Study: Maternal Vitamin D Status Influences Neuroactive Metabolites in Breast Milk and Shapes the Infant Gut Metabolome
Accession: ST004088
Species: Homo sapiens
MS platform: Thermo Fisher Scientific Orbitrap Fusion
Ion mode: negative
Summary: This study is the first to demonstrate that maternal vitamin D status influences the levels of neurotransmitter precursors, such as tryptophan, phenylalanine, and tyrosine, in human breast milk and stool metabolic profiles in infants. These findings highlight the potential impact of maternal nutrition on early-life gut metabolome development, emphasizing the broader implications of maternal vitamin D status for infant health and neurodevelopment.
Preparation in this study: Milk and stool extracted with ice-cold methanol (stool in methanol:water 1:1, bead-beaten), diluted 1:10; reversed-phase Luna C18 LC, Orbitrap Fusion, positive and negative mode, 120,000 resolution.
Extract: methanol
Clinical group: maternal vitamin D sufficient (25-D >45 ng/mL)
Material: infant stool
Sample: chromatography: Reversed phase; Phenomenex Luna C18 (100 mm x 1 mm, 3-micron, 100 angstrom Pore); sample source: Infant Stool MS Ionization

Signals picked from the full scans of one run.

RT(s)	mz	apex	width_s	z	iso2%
1613	158.082	8.7e4	16	-	-
1613	271.228	4.5e4	11	1	-
1613	511.274	1.9e4	16	-	-
1615	115.921	8.7e4	2	-	-
1616	112.986	7.0e4	5	-	-
1617	202.071	1.9e4	7	-	-
1618	413.200	6.2e4	28	-	-
1618	318.991	1.9e4	9	-	-
1620	144.923	1.1e5	3	-	-
1620	115.921	1.1e5	9	-	-
1620	100.934	8.7e4	9	-	-
1620	132.923	4.3e4	19	-	-
1620	117.019	3.8e4	9	-	-
1620	134.895	3.4e4	9	-	-
1621	202.084	2.0e4	11	-	-
1622	117.929	4.6e4	7	-	-
1622	362.955	2.8e4	5	-	-
1623	158.082	7.5e4	6	-	-
1623	362.956	2.9e4	6	-	-
1625	202.071	2.0e4	4	-	-
1627	114.934	1.8e4	26	-	-
1628	112.986	6.7e4	11	-	-
1629	144.923	1.1e5	7	-	-
1629	519.391	6.6e4	16	1	-
1629	508.356	5.8e4	11	-	-
1629	117.929	4.2e4	2	-	-
1629	362.956	3.4e4	5	-	-
1629	375.293	2.0e4	3	-	-
1629	451.216	1.9e4	16	-	-
1629	100.934	9.2e4	5	-	-
1629	362.983	3.0e4	17	-	-
1630	100.934	8.4e4	7	-	-
1632	362.956	2.9e4	11	-	-
1632	115.921	1.0e5	1	-	-
1633	100.934	7.2e4	1	-	-
1633	318.968	1.8e4	12	-	-
1635	202.072	2.0e4	2	-	-
1635	115.921	1.1e5	15	-	-
1636	144.923	1.0e5	7	-	-
1637	158.082	7.1e4	5	-	-
1639	132.923	3.9e4	18	-	-
1640	362.956	2.8e4	7	-	-
1640	362.983	3.1e4	9	-	-
1640	327.290	2.2e4	8	1	-
1641	144.923	1.1e5	4	-	-
1641	117.929	4.2e4	10	-	-
1641	202.071	2.1e4	6	-	-
1642	144.923	8.3e4	3	-	-
1642	117.019	2.0e4	2	-	-
1645	158.082	7.4e4	19	-	-
1645	362.956	3.0e4	7	-	-
1645	178.843	1.8e4	13	-	-
1647	144.923	1.1e5	2	-	-
1647	112.986	5.6e4	7	-	-
1648	132.923	4.6e4	16	-	-
1648	362.982	2.4e4	11	-	-
1648	114.934	1.9e4	5	-	-
1648	202.071	2.3e4	3	-	-
1650	144.923	9.3e4	3	-	-
1652	362.982	2.3e4	8	-	-
1652	117.929	3.3e4	4	-	-
1652	362.958	2.1e4	3	-	-
1653	115.921	1.2e5	10	-	-
1653	144.923	1.0e5	2	-	-
1653	362.956	3.3e4	9	-	-
1653	318.968	2.0e4	10	-	-
1653	178.843	1.9e4	17	-	-
1653	169.993	1.8e4	68	-	-
1654	100.934	9.3e4	20	-	-
1654	112.986	5.6e4	5	-	-
1654	144.923	1.2e5	4	-	-
1656	117.019	3.2e4	16	-	-
1656	362.983	2.7e4	7	-	-
1659	112.986	5.4e4	14	-	-
1660	617.482	5.5e4	4	1	11
1660	357.101	4.2e4	36	1	-
1660	576.956	3.3e4	3	-	-
1660	115.921	1.2e5	4	-	-
1660	362.956	3.6e4	18	-	-
1660	117.929	3.4e4	4	-	-
1660	318.969	2.2e4	9	-	-
1662	362.983	2.7e4	12	-	-
1662	202.071	2.1e4	3	-	-
1662	134.895	2.1e4	9	-	-
1663	202.071	2.0e4	5	-	-
1665	158.082	6.7e4	19	-	-
1666	100.934	9.0e4	4	-	-
1666	117.929	3.3e4	7	-	-
1667	115.921	9.2e4	3	-	-
1668	144.923	1.2e5	7	-	-
1668	100.934	9.1e4	4	-	-
1668	117.019	2.9e4	4	-	-
1668	115.921	1.2e5	6	-	-
1668	132.923	4.0e4	4	-	-
1668	202.085	1.9e4	12	-	-
1669	117.019	1.9e4	3	-	-
1671	134.895	2.8e4	8	-	-
1671	202.072	2.4e4	7	-	-
1672	117.929	2.9e4	10	-	-
1672	178.843	2.5e4	17	-	-
1672	341.142	1.8e4	3	-	-
1674	112.986	5.0e4	7	-	-
1674	100.934	8.4e4	9	-	-
1675	115.921	1.2e5	5	-	-
1676	362.958	2.3e4	3	-	-
1677	202.071	2.0e4	3	-	-
1678	202.084	1.9e4	23	-	-
1679	144.923	1.1e5	5	-	-
1679	112.986	5.0e4	6	-	-
1680	202.072	2.1e4	5	-	-
1682	100.934	8.6e4	6	-	-
1682	115.921	1.2e5	8	-	-
1682	362.956	4.0e4	16	-	-
1682	318.968	2.2e4	21	-	-
1684	158.082	6.2e4	16	-	-
1684	134.895	5.4e4	5	-	-
1684	112.986	4.2e4	6	-	-
1684	117.929	2.7e4	21	-	-
1685	144.923	1.2e5	5	-	-
1685	100.934	1.0e5	3	-	-
1685	362.956	3.3e4	7	-	-
1686	576.956	3.9e4	8	-	-
1687	112.986	3.2e4	2	-	-
1688	115.921	9.0e4	3	-	-
1688	100.934	9.5e4	7	-	-
1691	202.084	2.1e4	13	-	-
1691	202.071	2.3e4	5	-	-
1692	112.986	4.5e4	13	-	-
1692	115.921	1.3e5	2	-	-
1692	362.956	3.4e4	10	-	-
1692	362.983	3.2e4	14	-	-
1693	576.956	5.9e4	3	-	-
1693	134.895	5.7e4	5	-	-
1693	136.892	1.9e4	5	-	-
1693	132.923	4.6e4	24	-	-
1693	202.072	1.9e4	3	-	-
1694	362.959	3.3e4	6	-	-
1694	318.971	2.0e4	4	-	-
1694	318.969	1.9e4	9	-	-
1695	202.071	1.9e4	2	-	-
1697	132.923	4.1e4	2	-	-
1698	100.934	8.3e4	4	-	-
1699	318.969	2.0e4	9	-	-
1702	576.956	5.4e4	2	-	-
1702	362.982	3.2e4	9	-	-
1702	202.071	2.2e4	6	-	-
1702	180.840	2.0e4	46	-	-
1702	318.991	1.9e4	4	-	-
1703	144.923	9.5e4	2	-	-
1703	202.072	2.2e4	2	-	-
1704	100.933	9.1e4	3	-	-
1704	117.929	2.3e4	4	-	-
1707	100.934	1.2e5	12	-	-
1707	101.934	1.9e4	5	-	-
1707	202.072	1.8e4	2	-	-
1707	132.923	6.0e4	6	-	-
1707	112.986	4.5e4	8	-	-
1707	362.982	3.7e4	9	-	-
1707	362.956	3.6e4	10	-	-
1707	354.301	2.1e4	3	-	-
1707	318.969	1.8e4	8	-	-
1709	101.934	1.9e4	3	-	-
1710	362.958	3.1e4	6	-	-
1710	117.019	3.1e4	8	-	-
1711	100.934	1.0e5	2	-	-
1711	202.071	1.8e4	5	-	-
1712	362.956	4.0e4	10	-	-
1712	176.843	2.8e4	66	-	-
1712	117.929	2.5e4	39	-	-
1713	576.956	4.7e4	4	1	-
1713	362.983	3.4e4	9	-	-
1713	318.991	2.1e4	5	-	-
1713	115.921	1.1e5	3	-	-
1713	134.895	6.0e4	15	-	-
1713	158.082	5.3e4	16	-	-
1713	202.084	1.9e4	11	-	-
1714	136.892	2.2e4	8	-	-
1714	202.071	2.0e4	2	-	-
1715	132.923	5.2e4	23	-	-
1715	144.923	1.2e5	3	-	-
1715	100.934	1.1e5	7	-	-
1718	318.968	2.3e4	16	-	-
1718	144.923	8.6e4	3	-	-
1720	144.923	1.1e5	4	-	-
1720	362.956	3.3e4	8	-	-
1721	202.071	2.5e4	5	-	-
1721	202.071	2.0e4	5	-	-
1722	115.921	1.2e5	3	-	-
1723	100.934	9.7e4	5	-	-
1723	117.019	2.9e4	3	-	-
1723	202.085	1.9e4	10	-	-
1724	100.934	9.3e4	5	-	-
1724	362.983	3.7e4	6	-	-
1725	100.934	6.2e4	2	-	-
1725	202.071	2.0e4	9	-	-
1727	134.895	5.1e4	3	-	-
1727	362.956	3.4e4	10	-	-
1728	576.956	5.1e4	4	1	-
1728	112.986	3.9e4	18	-	-
1728	117.019	2.8e4	7	-	-
